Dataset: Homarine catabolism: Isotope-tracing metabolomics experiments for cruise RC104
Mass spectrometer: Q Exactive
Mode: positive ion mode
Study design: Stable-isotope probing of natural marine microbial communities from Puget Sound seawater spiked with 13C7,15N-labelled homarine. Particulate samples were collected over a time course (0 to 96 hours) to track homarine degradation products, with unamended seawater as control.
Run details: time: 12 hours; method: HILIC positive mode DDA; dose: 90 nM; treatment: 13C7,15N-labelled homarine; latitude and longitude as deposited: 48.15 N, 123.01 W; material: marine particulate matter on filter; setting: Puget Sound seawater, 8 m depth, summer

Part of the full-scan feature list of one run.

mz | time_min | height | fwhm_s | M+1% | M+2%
195.1227 | 0.31 | 7.6e3 | 16 | - | -
195.1226 | 0.58 | 7.7e3 | 7 | - | -
94.5472 | 0.68 | 1.0e4 | 37 | - | -
124.0438 | 0.73 | 7.8e3 | 52 | - | -
165.0678 | 0.85 | 2.2e4 | 52 | - | -
213.0944 | 0.85 | 7.5e3 | 27 | - | -
139.0502 | 0.90 | 7.2e3 | 63 | - | -
195.1227 | 1.03 | 8.4e3 | 18 | - | -
195.1224 | 1.13 | 7.5e3 | 10 | - | -
442.3371 | 1.30 | 2.6e4 | 25 | - | -
580.3358 | 1.30 | 8.4e3 | 13 | - | -
522.2941 | 1.33 | 3.0e4 | 18 | 28 | -
433.2411 | 1.33 | 2.2e4 | 31 | - | -
462.2361 | 1.33 | 1.1e4 | 18 | - | -
301.9863 | 1.33 | 1.1e4 | 13 | - | -
464.2522 | 1.35 | 4.3e4 | 16 | 23 | -
243.1827 | 1.35 | 3.7e4 | 33 | - | -
440.3216 | 1.35 | 7.7e3 | 11 | - | -
149.1172 | 1.35 | 6.8e3 | 9 | - | -
213.0945 | 1.35 | 6.7e3 | 24 | - | -
473.2643 | 1.38 | 1.5e4 | 25 | - | -
406.2103 | 1.40 | 4.1e4 | 15 | - | -
460.2688 | 1.40 | 3.9e4 | 20 | 28 | -
354.2846 | 1.40 | 2.4e4 | 17 | - | -
479.2995 | 1.40 | 1.2e4 | 12 | - | -
404.1946 | 1.40 | 1.2e4 | 11 | - | -
364.2842 | 1.40 | 8.9e3 | 11 | - | -
587.3097 | 1.40 | 7.7e3 | 14 | - | -
596.3273 | 1.40 | 7.2e3 | 12 | - | -
450.2331 | 1.43 | 4.1e4 | 37 | - | -
336.2528 | 1.43 | 3.4e4 | 15 | - | -
331.2086 | 1.43 | 1.9e4 | 21 | - | -
367.2687 | 1.43 | 1.9e4 | 27 | - | -
456.2233 | 1.43 | 1.7e4 | 12 | - | -
434.2416 | 1.43 | 1.3e4 | 17 | - | -
668.3484 | 1.43 | 7.7e3 | 13 | - | -
338.2534 | 1.43 | 6.8e3 | 8 | - | -
378.2635 | 1.45 | 3.0e4 | 22 | - | -
356.2428 | 1.45 | 1.8e4 | 28 | - | -
290.1827 | 1.45 | 1.1e4 | 10 | - | -
334.2373 | 1.45 | 1.0e4 | 12 | - | -
317.2107 | 1.48 | 4.4e4 | 28 | - | -
348.2013 | 1.48 | 3.1e4 | 37 | - | -
308.2217 | 1.48 | 1.9e4 | 21 | - | -
325.2366 | 1.48 | 1.8e4 | 21 | - | -
314.2686 | 1.48 | 1.7e4 | 25 | - | -
301.2159 | 1.48 | 1.6e4 | 24 | - | -
338.2685 | 1.48 | 1.6e4 | 17 | - | -
243.6843 | 1.48 | 1.5e4 | 27 | - | -
251.2003 | 1.48 | 1.3e4 | 22 | - | -
348.1685 | 1.48 | 1.1e4 | 7 | - | -
312.2529 | 1.48 | 1.0e4 | 12 | - | -
398.1815 | 1.48 | 9.3e3 | 7 | - | -
353.1238 | 1.48 | 7.1e3 | 6 | - | -
324.2165 | 1.50 | 4.2e4 | 27 | - | -
271.1689 | 1.50 | 2.0e4 | 25 | - | -
311.1848 | 1.50 | 1.9e4 | 21 | - | -
357.2031 | 1.50 | 1.9e4 | 22 | - | -
293.2108 | 1.50 | 1.4e4 | 28 | - | -
296.2427 | 1.50 | 1.4e4 | 19 | - | -
277.2159 | 1.50 | 1.0e4 | 17 | - | -
315.1952 | 1.53 | 4.2e4 | 28 | 19 | -
291.1951 | 1.53 | 3.6e4 | 24 | - | -
586.3067 | 1.53 | 2.8e4 | 30 | - | -
265.1796 | 1.53 | 2.4e4 | 24 | - | -
356.2791 | 1.53 | 1.4e4 | 19 | - | -
307.2265 | 1.53 | 1.3e4 | 19 | - | -
421.2573 | 1.53 | 1.2e4 | 11 | - | -
516.2915 | 1.53 | 9.2e3 | 14 | - | -
329.1732 | 1.53 | 7.8e3 | 9 | - | -
380.2062 | 1.53 | 6.9e3 | 10 | - | -
354.2634 | 1.55 | 4.1e4 | 21 | 22 | -
269.2108 | 1.55 | 3.0e4 | 27 | - | -
249.1846 | 1.55 | 2.7e4 | 18 | - | -
333.2056 | 1.55 | 2.5e4 | 28 | - | -
177.0545 | 1.55 | 2.4e4 | 34 | - | -
267.1952 | 1.55 | 1.9e4 | 27 | - | -
249.2058 | 1.55 | 1.9e4 | 28 | - | -
433.2063 | 1.55 | 1.8e4 | 19 | - | -
245.1534 | 1.55 | 1.8e4 | 30 | - | -
310.2373 | 1.55 | 1.7e4 | 21 | - | -
301.9862 | 1.55 | 1.7e4 | 18 | - | -
259.1690 | 1.55 | 1.4e4 | 43 | - | -
378.2117 | 1.55 | 1.4e4 | 42 | - | -
370.2949 | 1.55 | 1.1e4 | 22 | - | -
239.1640 | 1.55 | 1.1e4 | 12 | - | -
327.2566 | 1.55 | 1.0e4 | 24 | - | -
129.0699 | 1.55 | 9.7e3 | 27 | - | -
297.1846 | 1.55 | 8.4e3 | 18 | - | -
172.1695 | 1.55 | 7.8e3 | 15 | - | -
324.2377 | 1.58 | 4.1e4 | 25 | - | -
368.2427 | 1.58 | 3.9e4 | 28 | - | -
302.2322 | 1.58 | 2.7e4 | 19 | - | -
394.2584 | 1.58 | 2.6e4 | 28 | - | -
451.2170 | 1.58 | 2.5e4 | 19 | - | -
330.2635 | 1.58 | 2.4e4 | 28 | - | -
328.2477 | 1.58 | 2.3e4 | 25 | - | -
424.2173 | 1.58 | 2.2e4 | 27 | - | -
249.1694 | 1.58 | 2.1e4 | 24 | - | -
307.1901 | 1.58 | 2.0e4 | 27 | - | -
255.1588 | 1.58 | 1.8e4 | 28 | - | -
117.0700 | 1.58 | 1.5e4 | 34 | - | -
133.1011 | 1.58 | 1.5e4 | 40 | - | -
347.1849 | 1.58 | 1.1e4 | 24 | - | -
373.1983 | 1.58 | 1.0e4 | 18 | - | -
219.1378 | 1.58 | 9.9e3 | 28 | - | -
263.1487 | 1.58 | 9.8e3 | 6 | - | -
370.2219 | 1.58 | 9.4e3 | 22 | - | -
338.1957 | 1.58 | 9.2e3 | 11 | - | -
300.2165 | 1.60 | 2.5e4 | 25 | - | -
163.0752 | 1.60 | 2.4e4 | 28 | - | -
340.2114 | 1.60 | 1.9e4 | 31 | - | -
366.2270 | 1.60 | 1.8e4 | 34 | - | -
266.1959 | 1.60 | 1.6e4 | 19 | - | -
287.1640 | 1.60 | 1.4e4 | 27 | - | -
268.2115 | 1.60 | 1.3e4 | 21 | - | -
231.1377 | 1.60 | 1.1e4 | 28 | - | -
305.1589 | 1.60 | 1.1e4 | 19 | - | -
266.2323 | 1.60 | 1.0e4 | 17 | - | -
451.2364 | 1.60 | 1.0e4 | 21 | - | -
566.2806 | 1.60 | 9.4e3 | 21 | - | -
348.2165 | 1.60 | 9.3e3 | 18 | - | -
159.1167 | 1.60 | 9.1e3 | 25 | - | -
324.2013 | 1.63 | 4.2e4 | 27 | - | -
452.2486 | 1.63 | 3.1e4 | 25 | - | -
298.2009 | 1.63 | 2.7e4 | 22 | - | -
310.1856 | 1.63 | 2.3e4 | 24 | - | -
382.2068 | 1.63 | 1.8e4 | 44 | - | -
207.1590 | 1.63 | 1.5e4 | 19 | - | -
327.1409 | 1.63 | 1.4e4 | 22 | - | -
398.2380 | 1.63 | 1.3e4 | 19 | - | -
392.2426 | 1.63 | 1.3e4 | 31 | - | -
376.2478 | 1.63 | 1.2e4 | 22 | - | -
356.2063 | 1.63 | 1.1e4 | 27 | - | -
175.1116 | 1.63 | 1.1e4 | 31 | - | -
470.2594 | 1.63 | 1.1e4 | 24 | - | -
203.1066 | 1.63 | 1.0e4 | 24 | - | -
221.1534 | 1.63 | 9.4e3 | 10 | - | -
426.2481 | 1.63 | 9.2e3 | 28 | - | -
396.2224 | 1.65 | 3.4e4 | 22 | - | -
211.0964 | 1.65 | 3.4e4 | 25 | - | -
155.0701 | 1.65 | 3.0e4 | 25 | - | -
303.1435 | 1.65 | 3.0e4 | 31 | - | -
384.2376 | 1.65 | 2.8e4 | 31 | - | -
149.0596 | 1.65 | 2.6e4 | 27 | - | -
290.1594 | 1.65 | 2.5e4 | 30 | - | -
524.2699 | 1.65 | 2.5e4 | 34 | - | -
223.0963 | 1.65 | 2.4e4 | 37 | - | -
354.2119 | 1.65 | 2.2e4 | 25 | - | -
331.1902 | 1.65 | 1.9e4 | 39 | - | -
358.2430 | 1.65 | 1.8e4 | 22 | - | -
113.0599 | 1.65 | 1.7e4 | 39 | - | -
349.2001 | 1.65 | 1.6e4 | 33 | - | -
208.1542 | 1.65 | 1.5e4 | 38 | - | -
131.0855 | 1.65 | 1.4e4 | 46 | - | -
382.2219 | 1.65 | 1.4e4 | 49 | - | -
205.1222 | 1.65 | 1.3e4 | 30 | - | -
147.1167 | 1.65 | 1.1e4 | 27 | - | -
354.2270 | 1.65 | 1.1e4 | 19 | - | -
369.2462 | 1.65 | 1.0e4 | 21 | - | -
335.2212 | 1.65 | 1.0e4 | 19 | - | -
406.2429 | 1.65 | 9.8e3 | 18 | - | -
197.1535 | 1.65 | 9.8e3 | 12 | - | -
318.2271 | 1.65 | 9.4e3 | 25 | - | -
396.2740 | 1.68 | 3.7e4 | 27 | 32 | -
314.2168 | 1.68 | 3.1e4 | 22 | - | -
368.2275 | 1.68 | 2.5e4 | 21 | - | -
261.1329 | 1.68 | 2.4e4 | 21 | - | -
254.1595 | 1.68 | 2.3e4 | 16 | - | -
412.2689 | 1.68 | 2.3e4 | 33 | - | -
338.2168 | 1.68 | 2.0e4 | 30 | - | -
478.2278 | 1.68 | 2.0e4 | 13 | - | -
371.1825 | 1.68 | 1.9e4 | 18 | - | -
239.1276 | 1.68 | 1.8e4 | 34 | - | -
305.1745 | 1.68 | 1.7e4 | 27 | - | -
308.2063 | 1.68 | 1.6e4 | 30 | - | -
288.2166 | 1.68 | 1.6e4 | 27 | - | -
237.1330 | 1.68 | 1.5e4 | 24 | - | -
249.1482 | 1.68 | 1.5e4 | 36 | - | -
538.2854 | 1.68 | 1.4e4 | 28 | - | -
364.2113 | 1.68 | 1.4e4 | 28 | - | -
311.2212 | 1.68 | 1.4e4 | 19 | - | -
312.2165 | 1.68 | 1.3e4 | 24 | - | -
468.2114 | 1.68 | 1.3e4 | 10 | - | -
191.1276 | 1.68 | 1.3e4 | 34 | - | -
191.1640 | 1.68 | 1.2e4 | 24 | - | -
267.1588 | 1.68 | 1.1e4 | 25 | - | -
211.1692 | 1.68 | 1.1e4 | 30 | - | -
105.0338 | 1.68 | 1.0e4 | 15 | - | -
364.2325 | 1.68 | 1.0e4 | 15 | - | -
264.1802 | 1.68 | 1.0e4 | 7 | - | -
317.1744 | 1.68 | 9.8e3 | 27 | - | -
335.1694 | 1.68 | 9.3e3 | 7 | - | -
176.1432 | 1.68 | 8.6e3 | 10 | - | -
466.2642 | 1.68 | 8.3e3 | 13 | - | -
158.1538 | 1.70 | 2.4e4 | 30 | - | -
101.0600 | 1.70 | 2.4e4 | 30 | - | -
298.1855 | 1.70 | 2.0e4 | 19 | - | -
436.2174 | 1.70 | 2.0e4 | 42 | - | -
410.2532 | 1.70 | 1.7e4 | 31 | - | -
229.1432 | 1.70 | 1.6e4 | 30 | - | -
274.2009 | 1.70 | 1.5e4 | 28 | - | -
390.1754 | 1.70 | 1.5e4 | 24 | - | -
209.1170 | 1.70 | 1.5e4 | 38 | - | -
494.2592 | 1.70 | 1.4e4 | 22 | - | -
281.1746 | 1.70 | 1.3e4 | 22 | - | -
284.1853 | 1.70 | 1.3e4 | 39 | - | -
330.2270 | 1.70 | 1.3e4 | 28 | - | -
191.1065 | 1.70 | 1.3e4 | 46 | - | -
207.1378 | 1.70 | 1.3e4 | 30 | - | -
478.2643 | 1.70 | 1.2e4 | 30 | - | -
309.2056 | 1.70 | 1.2e4 | 25 | - | -
388.2356 | 1.70 | 1.1e4 | 13 | - | -
408.2383 | 1.70 | 1.1e4 | 22 | - | -
428.2638 | 1.70 | 1.1e4 | 34 | - | -
214.1800 | 1.70 | 9.5e3 | 44 | - | -
320.2062 | 1.70 | 9.2e3 | 12 | - | -
286.2010 | 1.70 | 8.6e3 | 13 | - | -
111.0443 | 1.73 | 2.6e4 | 28 | - | -
416.2487 | 1.73 | 2.5e4 | 21 | - | -
211.1327 | 1.73 | 2.0e4 | 27 | - | -
291.1434 | 1.73 | 1.7e4 | 19 | - | -
552.3011 | 1.73 | 1.6e4 | 30 | - | -
318.1907 | 1.73 | 1.4e4 | 49 | - | -
343.1358 | 1.73 | 1.3e4 | 7 | - | -
251.1640 | 1.73 | 1.2e4 | 31 | - | -
328.2113 | 1.73 | 1.2e4 | 37 | - | -
512.2699 | 1.73 | 1.2e4 | 24 | - | -
510.2543 | 1.73 | 1.1e4 | 25 | - | -
424.1842 | 1.73 | 1.1e4 | 10 | - | -
480.2436 | 1.73 | 1.1e4 | 31 | - | -
366.2118 | 1.75 | 4.4e4 | 21 | - | -
372.2223 | 1.75 | 4.1e4 | 21 | - | -
209.1382 | 1.75 | 3.8e4 | 27 | - | -
123.0805 | 1.75 | 3.2e4 | 35 | - | -
398.2896 | 1.75 | 3.0e4 | 25 | - | -
119.0857 | 1.75 | 2.4e4 | 47 | - | -
306.1907 | 1.75 | 2.3e4 | 42 | - | -
197.1171 | 1.75 | 2.3e4 | 31 | - | -
342.2271 | 1.75 | 2.1e4 | 39 | - | -
253.1642 | 1.75 | 2.1e4 | 21 | - | -
246.1698 | 1.75 | 2.1e4 | 42 | - | -
290.1958 | 1.75 | 2.1e4 | 27 | - | -
115.0755 | 1.75 | 2.0e4 | 33 | - | -
226.1646 | 1.75 | 1.9e4 | 21 | - | -
149.1171 | 1.75 | 1.5e4 | 24 | - | -
461.2791 | 1.75 | 1.5e4 | 16 | - | -
336.2013 | 1.75 | 1.5e4 | 28 | - | -
213.1120 | 1.75 | 1.4e4 | 35 | - | -
229.1990 | 1.75 | 1.3e4 | 37 | - | -
209.1535 | 1.75 | 1.3e4 | 37 | - | -
216.1956 | 1.75 | 1.3e4 | 21 | - | -
466.2279 | 1.75 | 1.3e4 | 18 | - | -
261.1483 | 1.75 | 1.2e4 | 25 | - | -
233.1534 | 1.75 | 1.2e4 | 24 | - | -
350.1958 | 1.75 | 1.1e4 | 37 | - | -
135.1168 | 1.75 | 1.0e4 | 46 | - | -
177.1273 | 1.75 | 1.0e4 | 49 | - | -
326.1958 | 1.75 | 9.9e3 | 22 | - | -
388.2536 | 1.77 | 2.9e4 | 27 | - | -
394.2067 | 1.77 | 2.5e4 | 34 | - | -
200.1644 | 1.77 | 1.8e4 | 30 | - | -
246.2426 | 1.77 | 1.6e4 | 38 | - | -
225.1483 | 1.77 | 1.2e4 | 22 | - | -
163.1116 | 1.77 | 1.2e4 | 40 | - | -
552.2647 | 1.77 | 1.2e4 | 15 | - | -
346.2584 | 1.77 | 1.0e4 | 38 | - | -
241.1430 | 1.77 | 1.0e4 | 22 | - | -
237.1483 | 1.77 | 1.0e4 | 18 | - | -
223.1538 | 1.77 | 1.0e4 | 18 | - | -
389.1931 | 1.77 | 9.0e3 | 13 | - | -
422.2378 | 1.80 | 2.4e4 | 21 | - | -
272.1853 | 1.80 | 1.8e4 | 41 | - | -
169.1222 | 1.80 | 1.7e4 | 35 | - | -
314.1958 | 1.80 | 1.6e4 | 22 | - | -
375.2138 | 1.80 | 1.5e4 | 25 | - | -
432.2801 | 1.80 | 1.4e4 | 25 | - | -
454.2281 | 1.80 | 1.4e4 | 19 | - | -
418.2067 | 1.80 | 1.1e4 | 24 | - | -
87.0445 | 1.80 | 1.0e4 | 24 | - | -
340.2325 | 1.80 | 9.8e3 | 25 | - | -
145.1011 | 1.80 | 8.1e3 | 11 | - | -
181.1222 | 1.82 | 1.7e4 | 46 | - | -
123.1169 | 1.82 | 1.6e4 | 41 | - | -
221.1696 | 1.82 | 1.6e4 | 37 | - | -
276.1805 | 1.82 | 1.4e4 | 34 | - | -
193.1222 | 1.82 | 1.3e4 | 41 | - | -
73.0654 | 1.82 | 1.3e4 | 47 | - | -
279.1700 | 1.82 | 1.3e4 | 18 | - | -
181.0858 | 1.82 | 9.6e3 | 15 | - | -
532.2961 | 1.85 | 2.0e4 | 18 | - | -
165.1120 | 1.85 | 1.8e4 | 12 | - | -
223.1326 | 1.85 | 1.8e4 | 31 | - | -
312.2013 | 1.85 | 1.8e4 | 15 | - | -
136.0869 | 1.85 | 1.7e4 | 22 | - | -
482.2594 | 1.85 | 1.5e4 | 21 | - | -
195.1378 | 1.85 | 1.3e4 | 34 | - | -
187.0964 | 1.85 | 1.1e4 | 24 | - | -
248.1490 | 1.85 | 1.1e4 | 15 | - | -
198.1487 | 1.85 | 8.8e3 | 26 | - | -
182.1386 | 1.87 | 1.6e4 | 26 | - | -
327.2010 | 1.87 | 1.1e4 | 15 | - | -
276.1439 | 1.87 | 9.3e3 | 28 | - | -
89.0714 | 1.87 | 9.0e3 | 18 | - | -
171.1378 | 1.90 | 2.0e4 | 31 | - | -
440.2123 | 1.90 | 1.6e4 | 24 | - | -
524.2335 | 1.90 | 1.5e4 | 19 | - | -
295.1572 | 1.90 | 1.4e4 | 13 | - | -
127.1118 | 1.90 | 1.1e4 | 28 | - | -
280.1388 | 1.90 | 7.7e3 | 10 | - | -
183.1015 | 1.92 | 2.9e4 | 49 | - | -
245.1858 | 1.92 | 2.7e4 | 24 | - | -
217.1908 | 1.92 | 2.7e4 | 32 | - | -
344.2427 | 1.92 | 1.9e4 | 41 | - | -
137.0960 | 1.92 | 1.8e4 | 47 | - | -
280.1751 | 1.92 | 1.4e4 | 33 | - | -
135.0804 | 1.92 | 1.4e4 | 46 | - | -
151.1116 | 1.92 | 1.4e4 | 40 | - | -
179.1065 | 1.92 | 1.3e4 | 49 | - | -
211.1439 | 1.92 | 8.1e3 | 7 | - | -
376.1962 | 1.95 | 2.7e4 | 21 | - | -
348.1648 | 1.95 | 2.7e4 | 19 | - | -
328.2591 | 1.95 | 2.6e4 | 22 | - | -
107.0858 | 1.95 | 2.6e4 | 55 | - | -
296.1701 | 1.95 | 2.5e4 | 31 | - | -
121.1013 | 1.95 | 2.1e4 | 44 | - | -
223.1175 | 1.95 | 1.8e4 | 18 | - | -
240.1440 | 1.95 | 1.7e4 | 12 | - | -
260.1854 | 1.95 | 1.4e4 | 35 | - | -
143.0702 | 1.95 | 1.1e4 | 12 | - | -
182.1538 | 1.95 | 1.1e4 | 24 | - | -
124.0951 | 1.95 | 1.0e4 | 18 | - | -
141.1133 | 1.95 | 7.8e3 | 13 | - | -
329.2430 | 1.97 | 2.5e4 | 15 | - | -
271.1175 | 1.97 | 1.7e4 | 20 | - | -
372.2741 | 1.97 | 1.1e4 | 44 | - | -
313.1278 | 1.97 | 9.0e3 | 10 | - | -
286.1646 | 1.97 | 8.6e3 | 10 | - | -
334.1856 | 2.00 | 2.5e4 | 22 | - | -
174.1488 | 2.00 | 2.2e4 | 22 | - | -
442.2280 | 2.00 | 2.1e4 | 21 | - | -
139.1116 | 2.00 | 1.6e4 | 43 | - | -
272.1490 | 2.00 | 8.0e3 | 16 | - | -
248.1854 | 2.02 | 2.4e4 | 23 | - | -
251.1307 | 2.02 | 1.9e4 | 18 | - | -
366.1755 | 2.02 | 1.9e4 | 41 | - | -
215.1276 | 2.02 | 1.5e4 | 21 | - | -
95.0495 | 2.05 | 2.5e4 | 62 | - | -
284.2063 | 2.05 | 2.0e4 | 19 | - | -
173.1365 | 2.05 | 1.9e4 | 36 | - | -
85.0653 | 2.05 | 1.2e4 | 29 | - | -
220.1541 | 2.05 | 1.2e4 | 19 | - | -
158.1175 | 2.07 | 4.2e4 | 40 | - | -
185.1171 | 2.07 | 3.2e4 | 26 | - | -
292.2115 | 2.07 | 7.4e3 | 9 | - | -
219.0568 | 2.10 | 4.4e4 | 13 | - | -
173.1284 | 2.10 | 3.3e4 | 20 | - | -
422.2016 | 2.10 | 2.3e4 | 22 | - | -
191.0913 | 2.10 | 2.2e4 | 14 | - | -
149.0960 | 2.10 | 1.9e4 | 59 | - | -
110.0967 | 2.10 | 1.7e4 | 22 | - | -
263.1423 | 2.10 | 1.0e4 | 12 | - | -
109.0763 | 2.10 | 8.6e3 | 17 | - | -
167.0702 | 2.10 | 8.3e3 | 14 | - | -
142.1226 | 2.12 | 4.4e4 | 24 | - | -
212.1642 | 2.12 | 4.2e4 | 15 | - | -
566.4271 | 2.12 | 2.5e4 | 25 | - | -
186.1487 | 2.12 | 1.6e4 | 45 | - | -
265.1544 | 2.12 | 1.3e4 | 16 | - | -
310.1856 | 2.12 | 9.9e3 | 17 | - | -
268.9642 | 2.12 | 7.9e3 | 13 | - | -
288.2894 | 2.12 | 7.9e3 | 15 | - | -
268.1541 | 2.12 | 7.4e3 | 11 | - | -
394.1704 | 2.14 | 4.5e4 | 14 | - | -
246.2061 | 2.14 | 4.0e4 | 23 | - | -
230.1749 | 2.14 | 3.7e4 | 14 | - | -
252.9903 | 2.14 | 2.9e4 | 26 | - | -
226.1283 | 2.14 | 1.4e4 | 19 | - | -
371.3265 | 2.14 | 1.1e4 | 19 | - | -
302.2069 | 2.14 | 1.0e4 | 16 | - | -
362.1804 | 2.14 | 8.3e3 | 11 | - | -
344.2064 | 2.14 | 8.2e3 | 10 | - | -
158.0964 | 2.14 | 8.2e3 | 17 | - | -
148.0392 | 2.14 | 7.8e3 | 10 | - | -
128.0706 | 2.14 | 7.3e3 | 9 | - | -
493.3266 | 2.14 | 6.9e3 | 13 | - | -
125.0961 | 2.17 | 2.4e4 | 38 | - | -
96.0812 | 2.17 | 1.7e4 | 48 | - | -
275.2327 | 2.17 | 1.5e4 | 11 | - | -
194.4193 | 2.17 | 1.4e4 | 6 | - | -
213.1463 | 2.17 | 1.3e4 | 18 | - | -
206.1386 | 2.17 | 9.8e3 | 13 | - | -
65.0267 | 2.17 | 9.5e3 | 11 | - | -
235.0802 | 2.17 | 8.8e3 | 20 | - | -
282.1544 | 2.19 | 3.6e4 | 19 | - | -
201.1596 | 2.19 | 3.5e4 | 16 | - | -
143.1066 | 2.19 | 2.2e4 | 28 | - | -
155.1177 | 2.19 | 1.8e4 | 29 | - | -
191.1389 | 2.19 | 1.4e4 | 14 | - | -
215.9782 | 2.19 | 1.1e4 | 23 | - | -
